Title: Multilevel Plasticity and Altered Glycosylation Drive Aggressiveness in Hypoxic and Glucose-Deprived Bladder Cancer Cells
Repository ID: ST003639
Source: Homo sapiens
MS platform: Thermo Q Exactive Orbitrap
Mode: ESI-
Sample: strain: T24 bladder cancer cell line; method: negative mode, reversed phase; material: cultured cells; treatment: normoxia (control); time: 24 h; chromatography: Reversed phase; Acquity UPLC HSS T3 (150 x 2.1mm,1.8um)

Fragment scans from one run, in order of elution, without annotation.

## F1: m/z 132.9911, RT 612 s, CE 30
- 68.9946 (100)
- 112.9846 (30)
- 115.9199 (27)
- 115.0034 (5)
- 71.0127 (4)
- 106.0402 (3)

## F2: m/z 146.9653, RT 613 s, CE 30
- 61.9872 (100)

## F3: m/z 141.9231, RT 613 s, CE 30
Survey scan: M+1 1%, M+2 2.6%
- 99.9249 (100)
- 109.9331 (9)
- 100.9252 (6)
- 141.9230 (3)

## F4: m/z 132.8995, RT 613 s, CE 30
- 68.9946 (100)
- 132.8994 (72)
- 112.9848 (28)
- 115.9198 (24)
- 115.0029 (4)
- 71.0126 (4)
- 65.9471 (2)

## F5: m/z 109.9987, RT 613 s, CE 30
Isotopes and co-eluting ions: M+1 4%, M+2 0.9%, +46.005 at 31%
- 109.9987 (100)
- 66.0085 (10)
- 72.9450 (6)
- 60.0202 (6)

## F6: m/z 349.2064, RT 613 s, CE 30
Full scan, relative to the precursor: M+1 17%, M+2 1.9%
- 253.2186 (100)
- 164.8934 (24)
- 214.4594 (16)
- 164.9130 (14)
- 328.6202 (13)
- 63.4145 (12)
- 200.7318 (12)
- 91.2425 (12)
- 87.4245 (11)

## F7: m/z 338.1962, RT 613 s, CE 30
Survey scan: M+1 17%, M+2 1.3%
- 61.9872 (100)
- 164.8391 (8)
- 233.1894 (7)
- 267.9881 (7)

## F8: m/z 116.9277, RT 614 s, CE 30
- 116.9277 (100)
- 99.9248 (29)
- 66.0086 (12)
- 90.0087 (4)
- 100.9249 (3)
- 73.0282 (1)
- 96.0809 (1)
- 66.9880 (1)

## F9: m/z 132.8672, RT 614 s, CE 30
- 132.8671 (100)
- 68.9946 (70)
- 112.9847 (26)
- 115.9201 (18)
- 115.0029 (3)
- 71.0126 (3)
- 59.9091 (2)
- 65.0132 (2)
- 65.8975 (2)
- 81.0566 (2)

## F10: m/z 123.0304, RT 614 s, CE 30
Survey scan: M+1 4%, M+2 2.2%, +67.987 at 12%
- 96.0193 (100)
- 75.6672 (19)
- 85.6129 (18)
- 121.4928 (17)
- 79.9561 (17)
- 66.7475 (17)
- 59.7778 (16)
- 55.2152 (15)
- 68.6322 (14)

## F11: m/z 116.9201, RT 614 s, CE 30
- 99.9248 (100)
- 66.0086 (32)
- 90.0087 (13)
- 100.9248 (11)

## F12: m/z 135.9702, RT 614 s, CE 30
- 135.9707 (100)
- 99.9248 (35)
- 66.0085 (35)
- 65.0133 (19)
- 109.0512 (19)
- 65.9974 (14)
- 80.9640 (12)
- 100.9252 (11)
- 60.9981 (9)
- 117.0868 (9)
- 57.0086 (6)

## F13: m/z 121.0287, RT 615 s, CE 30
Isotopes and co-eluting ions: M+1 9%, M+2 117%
- 121.0285 (100)
- 61.9871 (51)
- 65.9973 (15)
- 76.0660 (11)

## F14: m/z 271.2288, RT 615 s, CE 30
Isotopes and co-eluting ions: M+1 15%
- 271.2290 (100)
- 225.2226 (79)
- 164.8876 (15)
- 213.9291 (12)
- 203.0955 (12)
- 129.1365 (11)

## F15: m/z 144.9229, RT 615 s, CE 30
- 115.9200 (100)
- 80.9946 (72)
- 118.0148 (6)
- 62.9875 (5)
- 130.9193 (5)
- 107.0150 (5)
- 78.0432 (4)

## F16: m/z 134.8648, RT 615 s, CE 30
- 134.8652 (100)
- 99.9246 (25)

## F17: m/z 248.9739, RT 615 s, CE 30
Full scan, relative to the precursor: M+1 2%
- 248.9736 (100)
- 103.9742 (10)
- 55.4362 (9)
- 69.0004 (8)
- 69.2345 (8)

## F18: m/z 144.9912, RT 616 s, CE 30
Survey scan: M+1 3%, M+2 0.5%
- 115.9198 (100)
- 80.9947 (62)
- 118.0155 (9)
- 71.9865 (6)
- 144.9909 (6)
- 86.9523 (6)
- 111.0255 (5)
- 90.9806 (5)
- 91.0361 (5)

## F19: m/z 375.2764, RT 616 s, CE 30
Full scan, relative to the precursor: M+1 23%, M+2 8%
- 164.8929 (100)
- 225.6445 (53)
- 70.5304 (49)
- 152.2981 (48)
- 96.2069 (41)
- 76.7647 (39)
- 52.5744 (39)
- 58.4542 (37)
- 52.5495 (33)

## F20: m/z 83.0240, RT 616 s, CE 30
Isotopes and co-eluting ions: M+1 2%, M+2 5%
- 83.0240 (100)
- 66.9580 (6)
- 69.9843 (4)
- 78.9134 (3)

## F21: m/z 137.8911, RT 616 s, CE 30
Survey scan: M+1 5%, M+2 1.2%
- 137.8908 (100)
- 96.9589 (25)
- 108.0205 (11)
- 77.9645 (10)
- 100.9255 (6)
- 65.9958 (5)

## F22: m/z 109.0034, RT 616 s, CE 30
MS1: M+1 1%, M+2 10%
- 81.9925 (100)
- 92.6295 (62)
- 102.3458 (54)
- 70.2379 (53)
- 99.7408 (50)

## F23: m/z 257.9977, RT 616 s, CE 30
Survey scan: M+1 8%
- 237.9913 (100)
- 164.8898 (40)
- 224.1857 (35)
- 176.0356 (28)
- 234.7877 (26)
- 56.9161 (19)

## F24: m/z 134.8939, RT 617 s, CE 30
- 134.8940 (100)
- 99.9246 (4)
- 105.0895 (1)

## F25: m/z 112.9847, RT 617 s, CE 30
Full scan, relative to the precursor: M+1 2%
- 68.9946 (100)
- 112.9846 (3)

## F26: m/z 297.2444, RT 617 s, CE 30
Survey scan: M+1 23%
- 112.9847 (100)
- 297.2443 (99)
- 68.9946 (54)
- 251.2390 (30)
- 164.8934 (22)
- 164.8799 (8)
- 243.2407 (8)
- 148.0343 (7)
- 68.0339 (6)

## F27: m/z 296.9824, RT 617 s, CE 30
- 112.9847 (100)
- 68.9947 (57)
- 251.2400 (34)
- 164.8974 (15)
- 164.8853 (8)
- 81.0951 (8)

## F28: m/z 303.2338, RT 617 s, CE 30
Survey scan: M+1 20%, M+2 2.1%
- 303.2346 (100)
- 164.8944 (22)
- 255.1736 (13)
- 100.1101 (12)
- 208.8118 (11)

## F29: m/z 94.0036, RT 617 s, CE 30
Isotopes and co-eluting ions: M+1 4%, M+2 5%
- 94.0035 (100)
- 51.2544 (50)
- 54.0088 (49)
- 75.7946 (46)
- 52.9487 (41)
- 66.1358 (37)

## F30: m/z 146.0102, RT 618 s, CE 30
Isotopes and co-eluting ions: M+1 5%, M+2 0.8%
- 61.9872 (100)
- 146.0110 (3)
